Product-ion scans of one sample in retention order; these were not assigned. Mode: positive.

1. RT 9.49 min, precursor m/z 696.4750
[560.4966, 100]
[561.4959, 47]
[225.0422, 11]
[562.4990, 9]
[356.0665, 5]
[694.1246, 5]
[693.1375, 4]

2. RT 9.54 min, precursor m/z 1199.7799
[1199.7800, 100]
[1197.7855, 3]
[731.4092, 2]
[731.3024, 2]
[725.5635, 2]
[788.4756, 2]
[729.2780, 2]
[564.2438, 2]

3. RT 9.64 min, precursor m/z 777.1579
[777.1571, 100]
[299.0551, 6]
[225.0410, 6]
[300.0654, 5]
[355.0696, 5]
[356.0686, 5]
[357.0671, 4]
[301.0591, 4]
[184.0730, 4]
[223.0617, 4]
[285.0118, 3]
[358.0634, 3]
[361.0236, 2]
[373.0866, 2]
[371.1004, 2]
[431.0837, 2]
[227.0351, 2]
[373.0630, 2]

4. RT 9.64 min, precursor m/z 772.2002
[769.1577, 100]
[355.0681, 99]
[299.0602, 85]
[223.0643, 59]
[770.1600, 49]
[225.0398, 47]
[768.1575, 40]
[356.0667, 40]
[300.0586, 34]
[285.0082, 32]
[357.0673, 21]
[373.0786, 21]
[359.0240, 19]
[303.0200, 17]
[224.0625, 15]
[371.1057, 14]
[235.0606, 13]
[297.0784, 12]

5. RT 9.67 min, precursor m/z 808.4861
[808.4874, 100]
[184.0730, 27]
[373.2078, 23]
[185.9891, 22]
[167.9810, 21]
[487.2244, 21]
[552.2509, 14]
[216.9249, 13]
[463.2216, 9]
[480.2259, 8]
[374.2078, 8]
[301.2114, 8]
[671.4992, 7]
[415.2162, 6]
[805.6292, 6]
[226.9527, 6]
[373.1597, 5]
[528.2585, 5]

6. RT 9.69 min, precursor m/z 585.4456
[585.4460, 100]
[529.3640, 9]
[530.3934, 5]
[244.9778, 4]
[582.4922, 4]
[176.0693, 4]
[135.0055, 4]
[333.1424, 3]
[583.4517, 3]
[257.1508, 3]
[227.1328, 2]
[523.3560, 2]

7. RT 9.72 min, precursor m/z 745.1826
[745.1833, 100]
[743.1588, 5]
[356.0738, 4]
[223.0582, 3]
[601.4991, 3]
[385.2678, 3]
[225.0542, 2]
[600.5255, 2]
[299.0643, 2]
[600.4965, 2]
[601.4700, 2]
[227.0267, 2]
[270.9845, 2]
[164.0027, 2]
[299.0349, 2]
[224.0694, 1]
[213.1360, 1]
[741.5703, 1]

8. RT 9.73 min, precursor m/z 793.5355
[666.4775, 100]
[542.4846, 72]
[725.5646, 61]
[146.9811, 37]
[543.4968, 35]
[167.9811, 34]
[726.5393, 30]
[667.4915, 25]
[184.0766, 23]
[216.9193, 20]
[226.9533, 17]
[649.5078, 13]
[544.5149, 12]
[727.5712, 12]
[120.9642, 12]
[226.0199, 10]
[544.4793, 10]
[164.0073, 9]

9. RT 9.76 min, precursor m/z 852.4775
[784.4838, 100]
[785.4777, 49]
[666.4764, 18]
[542.4924, 14]
[792.4868, 13]
[725.5366, 12]
[786.4946, 12]
[167.9778, 11]
[667.4736, 10]
[146.9837, 9]
[185.9969, 9]
[184.0792, 8]
[480.2505, 8]
[218.9203, 7]
[669.4868, 7]
[670.4886, 7]
[726.5663, 7]
[528.2546, 6]

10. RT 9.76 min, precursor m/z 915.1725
[915.1755, 100]
[784.4749, 21]
[785.4811, 19]
[666.4933, 10]
[666.4422, 9]
[415.0161, 9]
[264.0583, 8]
[725.5570, 8]
[216.9192, 8]
[793.5031, 7]
[226.9508, 7]
[158.9672, 6]
[223.0693, 6]
[785.3359, 6]
[786.4758, 6]
[725.5120, 6]
[792.4694, 6]
[420.9839, 6]

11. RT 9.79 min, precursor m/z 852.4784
[784.4844, 100]
[785.4867, 51]
[666.4720, 30]
[184.0688, 14]
[725.5734, 12]
[542.4881, 12]
[669.4847, 12]
[226.9509, 10]
[792.4924, 8]
[135.0059, 8]
[415.2166, 8]
[667.4635, 7]
[786.4995, 7]
[464.2243, 7]
[667.5086, 7]
[349.2182, 7]
[726.5479, 7]
[543.4940, 6]

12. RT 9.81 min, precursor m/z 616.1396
[616.1385, 100]
[357.0656, 15]
[358.0670, 12]
[287.0074, 8]
[301.0597, 8]
[239.0937, 7]
[356.0697, 7]
[241.0912, 7]
[359.0639, 7]
[167.0545, 6]
[240.0954, 5]
[355.0663, 5]
[299.0620, 5]
[300.0597, 5]
[286.0073, 4]
[285.0099, 4]
[421.9910, 3]
[420.9961, 3]

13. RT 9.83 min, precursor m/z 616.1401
[616.1396, 100]
[357.0664, 10]
[358.0660, 10]
[301.0599, 7]
[239.0942, 6]
[356.0673, 6]
[241.0906, 6]
[287.0072, 5]
[359.0649, 5]
[167.0546, 5]
[240.0944, 4]
[286.0098, 4]
[285.0099, 4]
[299.0620, 4]
[355.0690, 4]
[300.0612, 4]
[302.0579, 3]
[288.0080, 3]

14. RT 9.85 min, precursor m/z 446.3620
[446.3615, 100]
[180.0658, 72]
[181.0701, 10]
[198.0773, 3]
[250.1430, 3]
[222.1124, 3]
[236.1276, 3]

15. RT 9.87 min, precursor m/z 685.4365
[685.4356, 100]
[615.1408, 1]

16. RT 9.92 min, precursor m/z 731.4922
[687.4413, 100]
[686.4379, 68]
[688.4490, 24]
[685.4385, 5]
[689.4432, 4]
[687.2838, 4]

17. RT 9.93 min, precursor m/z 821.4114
[685.4335, 100]
[686.4385, 48]
[687.4362, 12]
[157.0842, 8]
[226.9554, 6]
[685.2977, 6]
[216.9230, 4]

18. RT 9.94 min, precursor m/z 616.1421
[616.1403, 100]
[357.0634, 49]
[167.0556, 33]
[301.0563, 32]
[358.0656, 32]
[240.0969, 32]
[241.0902, 31]
[239.0939, 31]
[287.0044, 26]
[356.0705, 25]
[286.0074, 20]
[359.0616, 18]
[302.0580, 17]
[355.0657, 16]
[299.0586, 16]
[242.0925, 15]
[300.0537, 15]
[288.0080, 15]

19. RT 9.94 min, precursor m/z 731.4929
[687.4401, 100]
[686.4434, 58]
[688.4409, 30]
[685.4365, 6]
[665.5200, 6]
[689.4587, 5]

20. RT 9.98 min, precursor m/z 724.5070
[685.4338, 100]
[686.4370, 33]
[588.5319, 14]
[589.5337, 6]
[542.4861, 6]
[687.4432, 5]

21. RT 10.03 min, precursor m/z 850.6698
[850.6728, 100]
[784.4867, 68]
[785.4899, 35]
[216.9238, 19]
[666.4774, 15]
[792.4923, 12]
[226.9510, 11]
[784.3540, 10]
[793.4974, 9]
[167.9751, 9]
[185.1101, 9]
[725.5682, 8]
[588.5302, 8]
[848.6371, 8]
[542.4835, 7]
[589.5426, 6]
[848.5308, 6]
[685.4349, 6]

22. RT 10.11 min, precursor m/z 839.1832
[839.1782, 100]
[226.9538, 22]
[355.0678, 19]
[357.0728, 13]
[299.0614, 11]
[223.0639, 11]
[356.0612, 11]
[300.0605, 10]
[225.0478, 8]
[373.0851, 7]
[374.0779, 7]
[362.9261, 7]
[431.0821, 7]
[301.0613, 6]
[361.0121, 6]
[784.5034, 5]
[359.0239, 5]
[226.0497, 5]

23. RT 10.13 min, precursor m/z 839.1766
[839.1779, 100]
[355.0653, 12]
[299.0586, 12]
[357.0630, 10]
[356.0689, 9]
[223.0641, 8]
[226.9517, 7]
[225.0418, 6]
[300.0592, 5]
[285.0083, 5]
[301.0562, 5]
[359.0307, 4]
[358.0672, 4]
[371.1035, 4]
[360.0311, 3]
[373.0911, 3]
[361.0264, 3]
[372.0933, 3]

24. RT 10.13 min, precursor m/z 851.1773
[851.1782, 100]
[784.4897, 13]
[355.0673, 11]
[357.0699, 10]
[299.0596, 9]
[848.6656, 9]
[356.0655, 9]
[785.5001, 6]
[225.0437, 5]
[223.0617, 5]
[849.6692, 5]
[300.0590, 4]
[301.0593, 4]
[358.0647, 4]
[361.0283, 4]
[666.4905, 4]
[359.0188, 3]
[430.0933, 3]

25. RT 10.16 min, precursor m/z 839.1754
[839.1750, 100]
[355.0661, 11]
[356.0693, 10]
[299.0614, 9]
[357.0662, 8]
[223.0620, 6]
[301.0572, 5]
[300.0604, 4]
[285.0076, 4]
[359.0269, 4]
[225.0467, 3]
[358.0639, 3]
[371.0962, 3]
[373.0924, 3]
[372.1001, 3]
[224.0646, 3]
[360.0288, 3]
[361.0247, 2]

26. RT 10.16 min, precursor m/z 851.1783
[851.1743, 100]
[299.0603, 14]
[784.4871, 14]
[355.0688, 13]
[848.6545, 10]
[357.0627, 10]
[356.0675, 8]
[300.0609, 6]
[301.0518, 6]
[285.0058, 6]
[785.4851, 6]
[223.0606, 6]
[849.6581, 5]
[359.0199, 5]
[225.0437, 4]
[226.9502, 4]
[373.0852, 3]
[666.4843, 3]

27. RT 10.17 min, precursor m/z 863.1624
[863.1732, 100]
[542.4926, 47]
[666.4746, 47]
[226.9534, 41]
[417.0416, 39]
[861.1511, 39]
[725.5646, 37]
[491.0620, 32]
[468.1095, 31]
[467.1060, 30]
[792.4780, 29]
[541.1167, 23]
[793.4952, 22]
[667.4911, 22]
[726.5679, 22]
[216.9186, 21]
[666.4214, 17]
[469.0858, 16]

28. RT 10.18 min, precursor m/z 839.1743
[839.1739, 100]
[355.0654, 11]
[357.0658, 9]
[299.0560, 8]
[356.0676, 8]
[223.0615, 6]
[300.0605, 6]
[301.0598, 5]
[359.0251, 5]
[225.0453, 4]
[226.9498, 4]
[285.0069, 4]
[373.0877, 3]
[371.0937, 3]
[360.0241, 3]
[361.0275, 2]
[372.1003, 2]
[358.0660, 2]

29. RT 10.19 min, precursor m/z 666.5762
[666.5760, 100]
[311.2922, 34]
[312.2945, 14]
[226.9491, 8]
[270.9765, 6]
[135.0003, 4]
[664.4998, 4]
[134.9820, 3]
[663.4328, 3]
[495.2396, 3]
[313.3038, 3]
[190.9201, 2]
[264.2741, 2]
[544.2941, 2]
[200.9502, 2]
[204.0519, 2]
[298.2743, 2]
[240.1983, 2]

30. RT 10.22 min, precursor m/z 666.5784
[666.5812, 100]
[311.2890, 88]
[312.2960, 27]
[270.9762, 7]
[309.2767, 7]
[339.3183, 7]
[496.2687, 7]
[282.2678, 7]
[312.2482, 6]
[200.9584, 5]
[440.1871, 5]
[264.2720, 5]
[327.2397, 5]
[226.9599, 5]
[158.9592, 5]
[239.0685, 4]
[313.2898, 4]

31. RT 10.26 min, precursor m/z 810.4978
[810.5049, 100]
[264.2657, 98]
[808.4745, 64]
[807.1888, 34]
[807.6527, 32]
[806.6414, 31]
[167.9762, 24]
[808.6606, 24]
[184.0696, 22]
[554.2725, 17]
[808.1775, 16]
[480.2442, 16]
[270.9814, 16]
[185.9892, 14]
[487.2274, 14]
[464.2218, 14]
[265.2715, 13]
[373.2218, 13]

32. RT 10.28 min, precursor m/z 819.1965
[819.1948, 100]
[817.1819, 37]
[226.9502, 9]
[686.6064, 9]
[167.9820, 8]
[216.9270, 7]
[816.9847, 6]
[687.6080, 5]
[270.9767, 5]
[686.5662, 5]
[299.0648, 4]
[158.9615, 4]
[693.5289, 4]
[299.0408, 3]
[208.8826, 3]
[355.0496, 3]
[686.4232, 3]
[686.4602, 3]

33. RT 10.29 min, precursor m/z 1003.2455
[1003.2487, 100]
[355.0661, 30]
[356.0683, 14]
[299.0585, 14]
[371.1005, 13]
[357.0669, 13]
[226.9504, 12]
[359.0259, 12]
[429.0841, 9]
[373.0962, 8]
[223.0666, 8]
[430.0931, 8]
[372.1046, 8]
[361.0204, 7]
[360.0298, 7]
[431.0874, 6]
[301.0625, 5]
[300.0586, 5]

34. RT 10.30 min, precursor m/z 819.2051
[819.2015, 100]
[817.2003, 20]
[226.9536, 8]
[216.9169, 8]
[270.9702, 5]
[342.8649, 4]
[686.6165, 4]
[693.5552, 4]
[299.0674, 4]
[687.5541, 3]
[654.6267, 3]
[816.0878, 3]
[282.2767, 3]
[355.0668, 3]
[357.0736, 3]
[542.2669, 3]
[693.5065, 3]
[816.6155, 3]

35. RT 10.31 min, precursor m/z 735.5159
[667.5266, 100]
[668.5333, 61]
[666.5806, 13]
[669.5245, 11]
[270.9647, 10]
[602.5456, 8]
[668.4339, 8]
[313.2576, 7]
[216.9213, 6]
[164.0095, 6]
[226.9498, 6]
[603.5464, 6]
[349.2112, 6]
[667.3848, 6]
[200.9536, 6]
[226.9275, 5]
[330.9850, 5]
[158.9662, 4]

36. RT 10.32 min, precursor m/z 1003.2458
[1003.2485, 100]
[355.0666, 17]
[356.0690, 10]
[299.0588, 8]
[357.0654, 8]
[359.0293, 7]
[429.0870, 6]
[371.0963, 5]
[431.0811, 5]
[360.0254, 5]
[226.9530, 4]
[373.0855, 4]
[223.0589, 4]
[430.0856, 4]
[300.0576, 4]
[361.0255, 4]
[285.0091, 4]
[372.0909, 4]

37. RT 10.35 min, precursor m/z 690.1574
[690.1575, 100]
[361.0235, 10]
[360.0249, 7]
[359.0281, 5]
[239.0928, 5]
[362.0242, 5]
[167.0554, 5]
[357.0653, 5]
[431.0847, 4]
[432.0840, 4]
[225.0441, 4]
[240.0942, 3]
[241.0919, 3]
[227.0385, 3]
[358.0640, 3]
[363.0222, 3]
[301.0584, 3]
[356.0671, 3]

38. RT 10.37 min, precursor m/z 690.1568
[690.1566, 100]
[361.0233, 11]
[360.0266, 6]
[359.0263, 6]
[362.0243, 5]
[239.0928, 5]
[167.0555, 5]
[357.0644, 5]
[431.0841, 5]
[225.0414, 4]
[241.0910, 4]
[358.0658, 3]
[227.0385, 3]
[432.0832, 3]
[240.0941, 3]
[363.0210, 3]
[356.0675, 2]
[301.0577, 2]

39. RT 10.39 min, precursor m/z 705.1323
[184.0721, 100]
[226.9456, 17]
[355.0716, 12]
[185.0705, 8]
[158.9641, 4]

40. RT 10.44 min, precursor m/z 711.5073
[643.5280, 100]
[644.5235, 54]
[355.0712, 10]
[645.5250, 10]
[643.3875, 9]
[644.4432, 7]
[356.0690, 7]
[315.0081, 6]
[226.9448, 6]
[239.1001, 6]
[709.1296, 6]
[299.0695, 6]
[441.1683, 5]
[708.1351, 5]
[223.0591, 5]
[218.9256, 5]
[358.0811, 5]
[285.0146, 5]

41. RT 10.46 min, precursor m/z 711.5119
[643.5168, 100]
[644.5151, 45]
[355.0709, 18]
[643.3395, 9]
[709.1373, 9]
[645.5093, 8]
[356.0619, 8]
[329.2439, 7]
[226.9542, 7]
[158.9709, 7]
[239.1019, 6]
[241.0708, 6]
[225.0503, 6]
[709.6334, 6]
[109.1068, 6]
[299.0571, 6]
[709.0533, 6]
[216.9138, 5]

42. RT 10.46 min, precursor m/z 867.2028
[867.2094, 100]
[226.9514, 15]
[158.9635, 11]
[355.0654, 7]
[865.1904, 6]
[809.4878, 5]
[802.5382, 5]
[239.0918, 5]
[865.6313, 4]
[272.0113, 4]
[619.4611, 4]
[808.4617, 4]
[357.0288, 3]
[376.0484, 3]
[146.9811, 3]
[668.4901, 3]
[810.4771, 3]
[416.0363, 3]

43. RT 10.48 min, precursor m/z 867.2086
[867.2067, 100]
[226.9542, 17]
[158.9636, 9]
[619.4785, 7]
[359.0134, 7]
[299.0539, 7]
[216.9264, 5]
[227.0408, 5]
[810.4752, 5]
[357.0553, 4]
[226.9137, 4]
[300.0626, 4]
[808.4570, 4]
[865.1412, 4]
[239.0966, 4]
[839.1873, 4]
[355.0701, 3]
[810.5244, 3]

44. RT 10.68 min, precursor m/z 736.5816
[668.5934, 100]
[669.6058, 43]
[670.6005, 16]
[668.4725, 8]
[270.9760, 7]
[599.4925, 6]
[226.9479, 4]

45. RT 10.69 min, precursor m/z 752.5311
[709.3800, 100]
[711.3784, 55]
[616.5603, 51]
[710.3841, 42]
[712.3799, 29]
[617.5644, 21]
[709.2793, 10]
[711.2784, 7]
[710.2806, 6]
[618.5204, 6]
[668.5960, 5]
[216.9274, 5]
[226.9555, 4]
[158.9702, 4]
[618.5646, 4]

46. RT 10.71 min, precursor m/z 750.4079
[709.3815, 100]
[711.3842, 55]
[710.3813, 53]
[712.3754, 18]
[616.5569, 14]
[270.9787, 6]
[617.5631, 4]

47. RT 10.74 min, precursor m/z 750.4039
[709.3779, 100]
[711.3714, 61]
[710.3843, 56]
[712.3875, 22]
[616.5652, 8]
[226.9506, 6]
[750.3994, 5]
[135.0023, 4]
[710.2864, 4]
[617.5601, 4]
[693.3344, 4]

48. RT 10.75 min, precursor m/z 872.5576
[226.9483, 100]
[158.9631, 71]
[668.6033, 21]
[270.9682, 15]
[668.5539, 14]
[146.9764, 12]
[869.6801, 11]
[802.5483, 11]
[744.4705, 10]
[619.4097, 10]
[216.9171, 10]
[619.4623, 10]
[158.9248, 8]
[620.4078, 7]
[810.4773, 7]
[804.4410, 7]
[620.4686, 7]
[621.4816, 7]

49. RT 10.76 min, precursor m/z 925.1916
[925.1962, 100]
[355.0682, 29]
[356.0651, 22]
[359.0295, 16]
[357.0663, 16]
[299.0594, 15]
[361.0196, 12]
[300.0630, 10]
[223.0623, 8]
[226.9539, 8]
[430.0888, 8]
[431.0797, 8]
[285.0077, 7]
[373.0814, 7]
[429.0827, 7]
[301.0629, 6]
[225.0415, 6]
[358.0691, 6]

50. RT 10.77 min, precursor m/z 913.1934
[913.1922, 100]
[355.0658, 29]
[299.0569, 23]
[356.0665, 20]
[357.0618, 16]
[359.0269, 13]
[371.0967, 13]
[431.0829, 10]
[301.0563, 9]
[429.0892, 8]
[300.0603, 8]
[226.9480, 8]
[361.0231, 8]
[360.0246, 8]
[223.0616, 7]
[372.1018, 7]
[358.0649, 6]
[285.0063, 6]

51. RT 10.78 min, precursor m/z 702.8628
[226.9510, 100]
[184.0723, 91]
[158.9627, 25]
[362.9197, 8]
[226.8915, 6]
[227.9518, 6]
[185.0733, 6]
[294.9352, 5]

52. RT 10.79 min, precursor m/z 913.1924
[913.1930, 100]
[355.0662, 27]
[356.0680, 22]
[299.0600, 18]
[357.0643, 15]
[359.0252, 12]
[223.0630, 11]
[371.0997, 9]
[300.0618, 9]
[301.0580, 9]
[285.0086, 7]
[373.0903, 7]
[361.0208, 7]
[372.0965, 7]
[360.0272, 7]
[358.0654, 6]
[429.0798, 6]
[225.0418, 5]

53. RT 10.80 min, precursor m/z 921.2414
[355.0653, 100]
[299.0581, 77]
[359.0259, 49]
[356.0688, 35]
[918.1877, 35]
[357.0618, 27]
[429.0800, 26]
[917.1862, 25]
[223.0610, 25]
[371.0990, 24]
[784.4820, 23]
[285.0111, 21]
[300.0600, 21]
[373.0781, 18]
[225.0424, 18]
[919.1829, 17]
[430.0912, 17]
[360.0209, 14]

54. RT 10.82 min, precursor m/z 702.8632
[226.9508, 100]
[184.0720, 98]
[158.9637, 31]
[362.9278, 10]
[200.9511, 5]
[294.9430, 5]
[185.0777, 5]
[227.9574, 4]

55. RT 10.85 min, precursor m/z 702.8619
[226.9496, 100]
[184.0733, 93]
[158.9641, 26]
[362.9206, 13]
[135.0035, 6]
[185.0761, 5]
[294.9320, 5]
[227.9552, 4]
[430.9084, 4]

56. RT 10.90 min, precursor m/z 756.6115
[688.6248, 100]
[689.6221, 44]
[686.6096, 19]
[690.6318, 18]
[687.6095, 17]
[226.9526, 12]
[689.5282, 8]
[619.5289, 6]
[688.4405, 6]
[184.0756, 6]
[134.9889, 5]
[687.5290, 5]
[689.4349, 5]

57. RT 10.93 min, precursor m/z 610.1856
[355.0648, 100]
[299.0612, 73]
[285.0090, 72]
[239.0933, 63]
[167.0564, 62]
[356.0694, 59]
[283.2618, 56]
[135.0040, 39]
[357.0678, 29]
[607.5231, 28]
[303.0180, 27]
[240.0946, 26]
[200.9516, 22]
[286.0075, 15]
[418.9941, 15]
[300.0712, 14]
[221.0825, 13]
[344.9749, 13]

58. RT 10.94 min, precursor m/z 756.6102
[688.6234, 100]
[689.6196, 45]
[686.6109, 15]
[690.6325, 14]
[686.5707, 11]
[687.6098, 9]
[226.9516, 6]
[619.5059, 4]

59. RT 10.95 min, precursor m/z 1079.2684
[1077.2686, 100]
[1079.2649, 98]
[357.0646, 14]
[356.0699, 11]
[355.0628, 11]
[299.0596, 10]
[371.1098, 8]
[373.1047, 7]
[810.5056, 7]
[301.0493, 7]
[359.0325, 6]
[429.0817, 6]
[358.0633, 5]
[372.1077, 5]
[374.0958, 5]
[431.0833, 5]
[430.0765, 4]
[373.0714, 4]

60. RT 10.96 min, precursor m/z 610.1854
[239.0916, 100]
[355.0654, 72]
[299.0629, 53]
[285.0092, 41]
[167.0564, 37]
[135.0019, 36]
[283.2580, 34]
[356.0649, 33]
[200.9522, 21]
[240.0869, 19]
[418.9908, 19]
[299.0240, 17]
[221.0849, 17]
[373.0804, 17]
[303.0231, 17]
[357.0638, 16]
[287.0107, 16]
[607.5343, 15]

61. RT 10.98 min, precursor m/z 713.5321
[645.5434, 100]
[646.5463, 53]
[647.5439, 14]
[644.5965, 14]
[645.4276, 10]
[168.0708, 6]
[346.0176, 6]
[710.5944, 5]
[447.0493, 5]
[184.0745, 5]
[135.0048, 5]
[120.9643, 5]
[223.0596, 5]
[253.0829, 5]
[303.0791, 5]
[167.0531, 5]
[647.4719, 5]
[644.5382, 4]

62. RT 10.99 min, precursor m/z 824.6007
[688.6163, 100]
[689.6279, 55]
[226.9528, 37]
[645.4793, 35]
[146.9795, 19]
[184.0741, 15]
[769.4310, 13]
[769.4934, 11]
[686.5882, 10]
[686.6185, 10]
[158.9644, 9]
[200.9507, 8]
[687.6232, 8]
[690.6213, 8]
[688.4961, 7]
[144.0962, 7]
[646.4889, 7]
[645.5670, 7]

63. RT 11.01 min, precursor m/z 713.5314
[645.5429, 100]
[646.5424, 56]
[647.5480, 13]
[645.4198, 8]
[359.0133, 5]
[226.9379, 5]
[360.0081, 5]
[327.2305, 5]
[644.5828, 5]
[647.4865, 5]
[239.0914, 4]
[285.0017, 4]
[299.0536, 4]

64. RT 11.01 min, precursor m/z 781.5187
[184.0747, 100]
[645.5446, 70]
[646.5444, 35]
[647.5367, 11]
[185.0739, 11]
[463.2263, 5]
[645.4044, 5]
[646.4513, 4]

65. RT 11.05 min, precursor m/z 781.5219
[184.0731, 100]
[645.5436, 86]
[646.5367, 30]
[645.4425, 15]
[528.2513, 12]
[158.9665, 11]
[463.2207, 9]
[359.0261, 8]
[647.5582, 7]
[429.0868, 7]
[639.4261, 5]
[714.6164, 5]
[185.0741, 5]
[303.9949, 5]
[226.9542, 5]
[714.5812, 5]
[485.1849, 5]
[355.0641, 4]

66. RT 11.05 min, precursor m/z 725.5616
[656.5918, 100]
[657.6039, 37]
[146.9813, 35]
[542.4846, 34]
[666.4851, 29]
[543.4866, 25]
[685.4534, 17]
[667.4781, 16]
[685.4143, 10]
[658.5881, 9]
[660.5985, 8]
[660.5695, 7]
[686.4382, 6]
[685.3714, 6]
[226.9458, 6]
[315.0030, 6]
[218.9216, 5]
[544.4675, 5]

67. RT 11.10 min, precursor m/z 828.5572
[645.4852, 100]
[146.9816, 79]
[769.4904, 49]
[226.9518, 33]
[646.4827, 31]
[770.4899, 24]
[828.5599, 24]
[769.4460, 23]
[623.5021, 17]
[226.9255, 13]
[184.0749, 12]
[624.5082, 12]
[770.4358, 10]
[216.9228, 9]
[420.8944, 9]
[771.4934, 9]
[359.0136, 8]
[147.1255, 8]

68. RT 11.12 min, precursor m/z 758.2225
[299.0592, 100]
[359.0262, 58]
[239.0937, 49]
[167.0554, 44]
[225.0417, 31]
[300.0627, 29]
[355.0676, 29]
[415.0358, 24]
[429.0856, 17]
[360.0261, 16]
[301.0554, 14]
[240.0963, 12]
[416.0334, 12]
[344.9701, 12]
[361.0235, 11]
[503.1071, 11]
[281.0497, 11]
[168.0553, 9]

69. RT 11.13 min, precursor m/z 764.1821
[764.1769, 100]
[301.0560, 22]
[299.0582, 20]
[167.0552, 15]
[300.0585, 14]
[239.0915, 13]
[361.0222, 13]
[359.0270, 11]
[360.0284, 9]
[240.0959, 8]
[241.0909, 7]
[302.0531, 7]
[225.0426, 7]
[357.0656, 7]
[417.0345, 6]
[362.0329, 6]
[356.0705, 6]
[431.0827, 5]

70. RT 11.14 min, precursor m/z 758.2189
[299.0593, 100]
[359.0253, 53]
[239.0933, 44]
[167.0547, 38]
[355.0667, 30]
[415.0345, 27]
[225.0415, 26]
[300.0596, 26]
[429.0845, 20]
[360.0263, 17]
[301.0565, 14]
[503.1041, 13]
[149.0440, 13]
[281.0490, 13]
[240.0955, 12]
[344.9745, 12]
[416.0344, 11]
[361.0237, 10]

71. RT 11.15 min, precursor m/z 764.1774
[764.1768, 100]
[299.0585, 14]
[301.0569, 13]
[300.0592, 9]
[167.0545, 8]
[361.0243, 7]
[239.0942, 7]
[225.0411, 6]
[360.0274, 6]
[359.0251, 6]
[417.0340, 5]
[302.0555, 5]
[357.0646, 5]
[431.0878, 4]
[241.0904, 4]
[240.0928, 4]
[362.0198, 4]
[168.0545, 4]

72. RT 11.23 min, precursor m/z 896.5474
[828.5507, 100]
[645.4890, 73]
[226.9524, 51]
[769.4770, 48]
[146.9835, 48]
[646.4900, 45]
[829.5430, 44]
[770.4718, 29]
[623.4903, 19]
[763.1908, 19]
[216.9228, 19]
[830.5686, 17]
[294.9298, 16]
[647.4968, 15]
[158.9639, 14]
[270.9771, 14]
[764.1680, 11]
[763.1445, 11]

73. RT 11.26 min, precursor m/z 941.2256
[941.2310, 100]
[802.5333, 28]
[226.9509, 27]
[619.4582, 21]
[803.5508, 17]
[803.5173, 15]
[743.4569, 12]
[744.4735, 11]
[620.4658, 11]
[804.5151, 11]
[430.9016, 11]
[158.9481, 9]
[216.9129, 8]
[810.4990, 8]
[356.0659, 8]
[808.4605, 7]
[270.9675, 7]
[355.0652, 7]

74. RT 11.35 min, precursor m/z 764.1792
[764.1799, 100]
[301.0577, 73]
[299.0571, 72]
[164.0072, 63]
[239.0969, 63]
[360.0292, 55]
[621.4769, 50]
[226.9500, 49]
[240.0910, 42]
[167.0559, 41]
[225.0452, 41]
[361.0253, 39]
[359.0269, 35]
[120.9677, 35]
[625.5350, 32]
[622.4715, 31]
[719.4504, 31]
[184.0728, 31]

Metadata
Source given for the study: animalia
MS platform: maXis
Preparation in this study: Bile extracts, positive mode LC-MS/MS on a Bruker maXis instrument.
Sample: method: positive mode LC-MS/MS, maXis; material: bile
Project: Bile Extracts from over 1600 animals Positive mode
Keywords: Bile Acids, Animals, Bile Salts
